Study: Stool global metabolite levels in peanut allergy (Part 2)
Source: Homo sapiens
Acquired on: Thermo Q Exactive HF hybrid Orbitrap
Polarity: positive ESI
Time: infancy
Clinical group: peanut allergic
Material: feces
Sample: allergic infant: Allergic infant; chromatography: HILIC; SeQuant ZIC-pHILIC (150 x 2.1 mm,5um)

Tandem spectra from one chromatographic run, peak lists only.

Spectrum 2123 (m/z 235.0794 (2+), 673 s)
58.066 6
86.097 100
235.079 27

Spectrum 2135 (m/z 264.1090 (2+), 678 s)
69.034 3
81.034 4
87.045 5
90.056 25
98.060 9
128.071 6
132.077 100
210.077 5
228.086 13
246.097 54

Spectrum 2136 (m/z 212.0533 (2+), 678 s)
58.066 58
59.050 11
70.066 7
72.082 48
88.076 19
90.092 36
123.011 35
168.069 11
212.054 100

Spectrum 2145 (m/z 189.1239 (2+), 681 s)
56.050 4
84.082 100
126.092 12
129.103 70
130.086 18
147.113 14
153.102 6
171.113 7
172.097 11
189.124 68

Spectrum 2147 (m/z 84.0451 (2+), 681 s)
56.050 37
74.162 2
77.379 1
77.408 2
77.421 2
77.518 2
77.935 2
80.853 2
84.045 100
86.358 2

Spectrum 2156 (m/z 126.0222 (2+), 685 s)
78.185 1
81.697 1
85.465 1
85.471 1
89.460 1
103.396 1
107.881 1
108.012 44
121.788 1
126.022 100

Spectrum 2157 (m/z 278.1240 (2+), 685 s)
55.055 11
81.034 6
84.081 8
101.060 5
112.076 5
142.086 7
224.092 6
242.103 21
260.113 100
278.123 79

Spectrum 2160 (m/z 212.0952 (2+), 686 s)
58.066 5
59.050 1
72.082 4
88.077 2
90.092 3
123.011 3
168.069 1
212.095 100

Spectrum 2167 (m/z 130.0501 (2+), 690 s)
56.050 5
84.045 100
84.081 4
130.050 24

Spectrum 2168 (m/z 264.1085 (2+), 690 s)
81.034 3
87.045 3
90.056 24
98.061 5
128.070 3
132.077 100
210.077 3
228.086 6
246.097 33

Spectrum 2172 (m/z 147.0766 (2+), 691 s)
56.050 7
64.928 4
84.045 100
84.081 2
101.072 8
102.056 3
123.965 7
130.050 88
147.077 11

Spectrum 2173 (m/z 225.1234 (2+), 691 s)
56.050 6
67.055 4
84.081 100
96.045 27
130.086 73
180.102 2
225.123 69

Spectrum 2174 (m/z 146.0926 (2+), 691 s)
60.057 9
69.034 5
84.621 2
86.061 37
87.045 47
104.071 11
111.056 5
128.071 8
128.082 10
146.092 100

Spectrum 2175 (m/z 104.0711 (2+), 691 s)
58.066 20
58.936 2
69.034 25
77.466 3
84.612 3
86.061 26
87.045 100
96.223 3
104.071 11
107.880 3

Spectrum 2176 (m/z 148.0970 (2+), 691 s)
56.050 8
71.050 5
84.045 100
85.048 3
88.040 19
102.055 34
113.060 6
130.050 37
130.086 4
148.097 15

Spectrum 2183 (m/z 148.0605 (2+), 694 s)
56.050 9
71.050 3
84.045 100
85.029 2
88.040 4
102.055 33
130.050 35
148.060 14

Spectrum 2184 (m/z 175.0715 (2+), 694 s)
70.066 45
83.061 19
84.045 46
115.087 61
129.066 21
130.050 20
157.061 45
157.097 14
158.081 24
175.071 100

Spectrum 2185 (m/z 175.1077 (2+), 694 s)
70.066 63
83.061 28
84.045 61
115.087 100
129.066 34
130.050 33
157.061 65
157.097 24
158.081 40
175.107 22

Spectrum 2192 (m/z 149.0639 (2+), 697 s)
57.054 6
58.940 2
70.700 3
77.820 2
84.045 31
85.048 100
102.055 9
103.059 33
131.054 41
149.064 17

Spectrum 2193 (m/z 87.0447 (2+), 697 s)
68.813 2
70.038 10
71.708 2
74.820 2
78.058 2
78.080 2
78.112 2
78.141 2
85.372 2
87.045 100

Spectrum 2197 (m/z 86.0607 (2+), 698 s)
68.050 7
69.034 100
86.061 52

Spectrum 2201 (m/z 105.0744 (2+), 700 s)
69.035 4
69.054 2
70.038 27
87.045 9
87.064 23
88.048 100
105.074 8

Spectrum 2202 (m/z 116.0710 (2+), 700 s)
70.066 100
72.046 2
72.073 2
75.153 3
77.938 3
78.250 2
85.522 2
85.715 2
108.940 2
116.071 36

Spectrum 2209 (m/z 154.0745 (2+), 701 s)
60.057 11
89.055 100
107.066 35
113.000 17
136.064 39
154.074 15

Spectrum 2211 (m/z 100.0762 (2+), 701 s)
55.055 4
56.050 100
57.034 7
72.082 13
82.066 6
83.086 4
100.076 78

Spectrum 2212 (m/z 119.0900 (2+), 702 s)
55.055 15
56.050 15
56.058 37
57.054 24
60.053 9
81.711 3
84.053 14
101.080 33
102.064 100
119.090 15

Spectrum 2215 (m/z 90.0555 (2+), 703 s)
61.029 9
72.045 61
72.082 50
72.401 4
75.518 5
75.560 4
78.835 4
82.375 4
86.165 3
90.056 100

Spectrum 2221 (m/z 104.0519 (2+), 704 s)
68.050 3
69.034 29
86.061 24
87.045 100

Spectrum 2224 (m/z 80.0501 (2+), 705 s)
53.039 2
80.050 100

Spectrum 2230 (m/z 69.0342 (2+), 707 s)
53.003 2
63.456 1
69.034 100
77.976 1
77.996 1
78.002 2
81.508 1
85.251 2
89.256 1
89.263 1

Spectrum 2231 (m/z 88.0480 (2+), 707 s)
70.066 5
71.038 9
77.675 2
77.797 2
77.942 2
84.921 2
84.982 2
88.048 100
93.341 1
97.895 2

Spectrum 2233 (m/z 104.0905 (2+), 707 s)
68.050 2
69.034 28
86.061 26
87.045 100

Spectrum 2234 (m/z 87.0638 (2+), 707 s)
69.034 17
70.038 100

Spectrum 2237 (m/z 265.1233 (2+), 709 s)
73.029 2
74.032 1
86.061 1
90.056 10
91.059 5
132.077 30
133.081 21
265.122 100

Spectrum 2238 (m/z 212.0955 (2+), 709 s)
58.066 5
59.050 1
72.081 4
88.076 3
90.092 3
123.011 3
168.069 1
212.095 100

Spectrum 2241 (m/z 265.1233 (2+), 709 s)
73.029 2
74.033 1
78.223 1
81.722 1
86.060 1
90.056 12
91.059 5
132.077 30
133.081 22
265.122 100

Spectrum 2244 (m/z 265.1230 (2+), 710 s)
73.029 2
86.061 2
90.056 11
91.059 5
107.881 1
132.077 31
133.081 21
229.120 1
265.122 100

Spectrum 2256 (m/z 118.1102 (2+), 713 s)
55.055 57
56.050 42
59.050 14
72.081 3
82.066 2
83.050 19
100.076 35
101.060 100

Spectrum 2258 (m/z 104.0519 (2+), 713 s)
68.050 2
69.034 28
86.061 27
87.045 100

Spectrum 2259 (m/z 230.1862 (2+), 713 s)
58.066 2
72.045 3
72.082 2
100.076 53
114.092 4
213.160 3
230.186 100

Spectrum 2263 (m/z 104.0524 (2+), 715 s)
68.050 2
69.034 30
86.061 26
87.045 100

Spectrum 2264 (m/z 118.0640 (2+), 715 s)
55.055 62
56.050 46
59.050 17
72.081 4
82.066 4
83.050 18
100.076 34
101.060 100

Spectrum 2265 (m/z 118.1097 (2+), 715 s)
55.055 43
56.050 33
59.050 9
72.082 3
82.066 3
83.050 17
100.076 33
101.060 100

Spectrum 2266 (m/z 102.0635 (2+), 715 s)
55.055 24
56.058 100
59.050 13
60.053 23
84.045 6
84.053 23
85.267 2
89.282 2
102.063 45

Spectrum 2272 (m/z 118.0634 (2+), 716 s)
55.055 55
56.050 40
59.050 14
72.082 3
82.066 4
83.050 16
100.076 33
101.060 100

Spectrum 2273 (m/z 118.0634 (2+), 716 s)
55.055 52
56.050 39
59.050 14
72.082 4
82.066 4
83.050 16
100.076 34
101.060 100

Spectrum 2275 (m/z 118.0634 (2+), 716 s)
55.055 54
56.050 40
59.050 13
72.082 4
82.066 4
83.050 17
100.076 33
101.060 100

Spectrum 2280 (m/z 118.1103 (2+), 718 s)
55.055 52
56.050 37
59.050 12
72.082 3
82.066 3
83.050 16
100.076 35
101.060 100

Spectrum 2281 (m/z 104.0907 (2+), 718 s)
68.050 2
69.034 27
86.061 26
87.045 100

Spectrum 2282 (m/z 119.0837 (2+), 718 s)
55.055 15
56.050 16
56.058 45
57.054 23
59.050 6
60.053 7
84.053 18
101.060 8
101.080 34
102.064 100

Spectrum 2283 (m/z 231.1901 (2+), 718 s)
58.066 2
72.045 3
72.081 1
73.049 1
100.076 31
101.080 25
114.091 2
115.095 2
214.163 4
231.190 100

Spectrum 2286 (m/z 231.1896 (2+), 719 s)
58.066 2
72.045 3
72.082 1
73.048 1
100.076 33
101.080 23
114.092 2
115.095 2
214.163 4
231.190 100

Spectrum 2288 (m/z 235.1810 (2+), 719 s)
58.066 7
86.097 100
235.181 43

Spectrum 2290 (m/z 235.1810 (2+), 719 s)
58.066 6
86.097 100
235.181 46

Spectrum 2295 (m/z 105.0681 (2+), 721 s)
69.034 3
69.054 2
70.038 27
87.045 9
87.064 25
88.048 100

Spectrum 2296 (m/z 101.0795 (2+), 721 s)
53.040 2
55.055 100
57.054 3
59.050 33
83.050 19

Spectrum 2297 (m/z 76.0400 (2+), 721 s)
58.066 5
68.602 5
70.698 4
74.440 5
76.040 100
77.708 5
77.852 5
81.302 5
86.366 5
88.918 4

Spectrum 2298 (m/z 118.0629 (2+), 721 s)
55.055 44
56.050 34
59.050 12
72.081 3
82.066 3
83.050 18
100.076 32
101.060 100

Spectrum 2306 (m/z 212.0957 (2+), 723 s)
58.066 5
59.050 1
70.066 1
72.082 4
88.076 3
90.092 3
123.011 3
168.068 1
209.611 1
212.095 100

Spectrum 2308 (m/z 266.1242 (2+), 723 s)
69.034 4
70.066 7
86.061 5
87.045 10
98.061 10
116.071 12
182.081 13
230.102 13
248.113 100
266.124 50

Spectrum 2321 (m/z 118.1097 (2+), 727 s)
55.055 52
56.050 37
59.050 12
72.082 4
82.066 4
83.050 17
100.076 33
101.060 100

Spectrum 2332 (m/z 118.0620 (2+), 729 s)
55.055 55
56.050 41
59.050 14
72.082 4
82.066 3
83.050 18
100.076 31
101.060 100

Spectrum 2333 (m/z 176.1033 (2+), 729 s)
70.066 61
84.045 3
112.040 5
113.071 24
114.056 4
115.087 11
116.071 5
158.045 4
159.076 100
176.104 8

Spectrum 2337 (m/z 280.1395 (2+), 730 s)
55.055 8
56.050 3
84.081 11
100.076 3
112.076 3
130.086 4
196.097 9
244.118 10
262.129 100
280.139 55

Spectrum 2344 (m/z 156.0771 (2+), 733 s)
56.050 3
82.053 4
83.061 17
93.045 11
95.061 5
110.072 100
156.077 41

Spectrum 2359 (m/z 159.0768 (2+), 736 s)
70.066 100
100.076 4
101.060 6
113.071 61
114.055 12
115.087 7
116.071 3
118.087 6
142.087 3
159.077 28

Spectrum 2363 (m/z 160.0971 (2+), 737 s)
70.066 4
71.069 6
72.082 3
79.055 12
81.071 4
96.081 32
114.075 6
124.076 17
142.086 29
160.097 100

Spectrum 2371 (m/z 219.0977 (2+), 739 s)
78.830 2
82.372 2
84.045 26
102.055 7
130.050 11
148.060 100
173.093 3
184.061 3
201.087 8
219.098 19

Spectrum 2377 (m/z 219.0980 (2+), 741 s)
81.886 2
81.961 3
84.045 25
102.055 8
130.050 12
148.061 100
173.092 7
184.061 3
201.087 3
219.098 19

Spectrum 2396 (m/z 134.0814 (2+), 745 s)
70.066 7
71.050 100
78.103 2
86.361 3
88.076 11
98.060 8
99.044 7
107.876 3
117.055 11
134.082 25

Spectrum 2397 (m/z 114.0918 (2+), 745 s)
58.937 1
68.050 1
69.071 6
72.081 1
77.946 2
79.055 7
96.081 4
107.878 1
114.092 100
132.559 1

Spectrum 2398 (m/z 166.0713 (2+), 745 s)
84.759 8
84.793 7
84.799 9
85.029 71
88.750 7
88.794 7
120.066 7
120.081 45
131.034 100
166.071 8

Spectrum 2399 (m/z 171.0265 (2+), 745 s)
72.045 46
77.460 15
77.486 16
80.939 16
84.658 16
89.072 44
108.081 30
125.107 60
126.091 17
171.027 100

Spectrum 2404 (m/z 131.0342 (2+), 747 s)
57.035 4
71.014 13
74.999 3
77.940 3
78.347 4
85.029 100
85.040 16
85.610 4
85.631 4
131.035 4

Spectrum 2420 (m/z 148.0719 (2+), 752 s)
59.061 18
71.050 18
84.045 66
85.040 40
88.040 83
102.055 19
105.066 100
130.050 22
131.045 60
148.072 21

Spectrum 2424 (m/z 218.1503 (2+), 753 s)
84.081 100
86.062 2
101.108 3
129.102 43
130.086 10
147.113 38
183.114 3
200.140 7
201.124 19
218.150 56

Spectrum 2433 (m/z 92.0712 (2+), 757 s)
56.050 7
58.931 5
74.061 100
74.545 7
81.243 6
81.319 6
86.354 5
88.941 6
92.071 50
107.868 6

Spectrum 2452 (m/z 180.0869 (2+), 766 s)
56.966 22
97.029 14
97.992 12
98.061 14
99.045 13
117.055 20
134.081 24
144.065 33
162.076 100
180.087 55

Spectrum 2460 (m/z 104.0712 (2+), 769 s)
68.050 3
69.034 26
86.061 27
87.045 100
104.071 9

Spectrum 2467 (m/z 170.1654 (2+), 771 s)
55.055 5
71.061 7
75.315 1
78.544 2
78.585 1
78.742 1
88.087 7
100.655 2
153.075 2
170.165 100

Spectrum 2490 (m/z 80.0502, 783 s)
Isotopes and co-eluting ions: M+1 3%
53.039 2
80.050 100

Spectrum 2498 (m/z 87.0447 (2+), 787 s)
54.128 6
64.417 7
74.126 5
74.554 5
77.384 5
80.948 5
84.486 7
84.730 6
87.045 100

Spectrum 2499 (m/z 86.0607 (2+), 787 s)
68.050 5
69.034 100
73.958 3
77.293 3
80.776 3
84.434 3
84.489 4
86.061 100
92.617 3
96.223 4

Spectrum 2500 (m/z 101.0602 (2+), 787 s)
55.055 100
59.050 34
74.519 11
74.604 12
77.834 13
77.858 12
81.309 11
83.050 16
101.060 41
107.873 11

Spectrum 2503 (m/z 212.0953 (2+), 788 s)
58.066 5
59.050 1
72.082 4
88.076 2
90.092 3
97.029 1
123.011 3
168.069 1
212.095 100

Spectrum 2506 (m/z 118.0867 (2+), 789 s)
55.055 57
56.050 46
59.050 12
72.082 36
82.066 5
83.050 16
85.849 3
100.076 38
101.060 100
118.087 22

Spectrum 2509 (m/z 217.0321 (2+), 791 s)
78.574 13
78.600 12
82.104 14
85.875 11
85.882 12
96.231 12
121.789 12
173.081 14
199.022 60
217.033 100

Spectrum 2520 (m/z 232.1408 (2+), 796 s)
60.057 4
70.066 31
72.081 3
100.051 5
116.071 6
158.093 7
172.108 5
173.092 5
215.114 14
232.141 100

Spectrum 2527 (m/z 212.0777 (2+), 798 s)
58.066 100
59.050 14
72.082 66
88.076 21
90.092 48
97.029 16
123.011 56
168.069 14

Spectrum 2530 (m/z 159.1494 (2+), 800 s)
71.050 3
72.082 45
75.275 2
78.586 3
85.896 3
86.097 12
100.076 5
142.123 100
154.752 2
159.149 53

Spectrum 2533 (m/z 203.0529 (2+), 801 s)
75.246 6
78.495 7
78.595 6
78.625 7
82.125 7
84.082 8
85.891 7
94.208 7
129.139 8
203.053 100

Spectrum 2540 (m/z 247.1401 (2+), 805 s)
70.066 62
116.071 19
124.087 4
132.077 10
133.097 11
158.092 8
159.077 8
202.118 4
229.130 6
247.140 100

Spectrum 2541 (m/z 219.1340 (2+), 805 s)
56.050 4
72.081 11
78.225 3
84.081 100
130.086 52
154.148 3
156.102 29
173.128 4
202.108 20
219.134 52

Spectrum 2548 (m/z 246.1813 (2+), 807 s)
58.066 5
72.081 5
84.081 12
112.112 5
129.139 3
146.165 7
172.096 4
189.123 3
229.155 16
246.181 100

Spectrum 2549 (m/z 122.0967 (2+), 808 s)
77.970 2
77.998 2
79.055 7
81.595 2
103.055 3
105.070 100
122.097 5

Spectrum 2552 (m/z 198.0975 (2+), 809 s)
58.938 90
74.643 81
77.922 100
77.993 72
81.487 82
85.067 75
85.233 79
107.885 92
132.979 75
212.750 72

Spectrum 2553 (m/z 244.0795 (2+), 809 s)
203.053 100

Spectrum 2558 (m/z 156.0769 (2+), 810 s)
56.050 3
81.045 3
82.053 5
83.061 16
93.045 9
95.061 7
110.072 100
156.077 38

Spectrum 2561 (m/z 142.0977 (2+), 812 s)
78.216 4
78.269 3
81.045 79
83.061 6
95.061 24
96.223 4
107.878 4
124.087 100
125.071 15
142.098 61

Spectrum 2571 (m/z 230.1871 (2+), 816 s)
77.839 7
77.882 6
77.928 6
77.949 6
85.203 5
100.076 48
107.885 6
114.093 7
120.567 6
230.186 100

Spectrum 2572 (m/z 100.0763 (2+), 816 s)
55.055 3
56.050 19
71.297 2
77.604 3
77.614 2
77.705 2
81.115 2
82.066 3
83.086 6
100.076 100

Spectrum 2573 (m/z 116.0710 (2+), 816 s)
70.066 100
71.061 10
71.726 5
74.810 4
74.837 4
74.854 5
78.144 6
81.656 5
85.410 5
116.071 29

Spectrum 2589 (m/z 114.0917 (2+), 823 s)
69.071 6
72.234 2
72.278 1
72.283 1
75.340 1
78.679 1
79.055 7
82.215 1
96.081 5
114.092 100

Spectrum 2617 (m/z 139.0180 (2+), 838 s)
56.966 100
75.002 43
78.178 41
78.217 39
78.301 44
85.504 40
89.528 42
96.227 46
132.225 39
154.225 44

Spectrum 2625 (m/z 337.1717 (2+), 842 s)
60.056 5
70.066 26
72.081 5
84.081 4
112.087 6
173.140 4
175.119 7
257.161 6
319.162 5
337.172 100

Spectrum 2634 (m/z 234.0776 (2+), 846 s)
66.554 4
78.582 4
78.634 4
85.938 4
102.067 7
107.880 4
112.074 18
144.993 76
217.108 12
234.077 100

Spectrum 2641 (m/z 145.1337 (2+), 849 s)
57.034 4
72.082 54
78.553 4
78.665 4
82.227 4
86.061 15
86.097 12
121.966 6
128.107 100
145.133 36

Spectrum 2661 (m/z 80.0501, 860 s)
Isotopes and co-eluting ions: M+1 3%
53.040 1
80.050 100

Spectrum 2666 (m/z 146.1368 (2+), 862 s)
72.081 29
73.085 38
77.638 6
81.129 5
84.861 5
93.049 5
96.229 5
107.884 7
129.111 100
146.137 40

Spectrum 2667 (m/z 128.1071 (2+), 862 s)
55.055 8
57.034 7
72.082 13
74.061 9
77.968 3
78.003 2
82.066 8
86.061 22
98.188 2
128.107 100

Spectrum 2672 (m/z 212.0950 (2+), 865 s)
58.066 5
59.050 1
70.066 1
72.081 4
88.076 2
90.092 3
123.011 3
168.069 1
195.113 2
212.095 100

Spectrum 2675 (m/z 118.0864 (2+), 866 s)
55.055 62
56.050 38
59.050 15
72.082 82
75.232 8
82.067 7
83.050 16
100.076 36
101.060 100
118.087 18

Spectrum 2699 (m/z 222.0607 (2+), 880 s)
72.198 75
78.615 69
78.620 63
85.919 73
86.363 71
107.878 83
143.034 98
169.014 88
187.023 76
222.061 100

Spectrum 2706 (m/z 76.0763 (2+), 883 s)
58.066 100
76.076 10

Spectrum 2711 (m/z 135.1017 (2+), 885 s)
72.268 19
73.065 100
75.342 20
78.623 23
78.648 18
78.691 22
78.753 18
82.161 25
104.010 19
115.313 18

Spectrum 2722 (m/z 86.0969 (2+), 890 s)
69.034 9
69.070 8
77.901 2
77.945 2
77.950 2
78.029 1
78.049 2
78.054 2
81.376 1
86.097 100

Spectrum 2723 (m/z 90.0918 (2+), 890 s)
66.169 7
71.794 7
71.798 8
72.081 100
74.881 10
74.904 7
78.172 9
78.177 7
78.197 7
90.092 36

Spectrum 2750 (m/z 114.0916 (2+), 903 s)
69.070 5
75.375 1
75.400 1
78.688 1
78.714 1
79.055 8
86.276 1
96.081 5
107.889 1
114.092 100
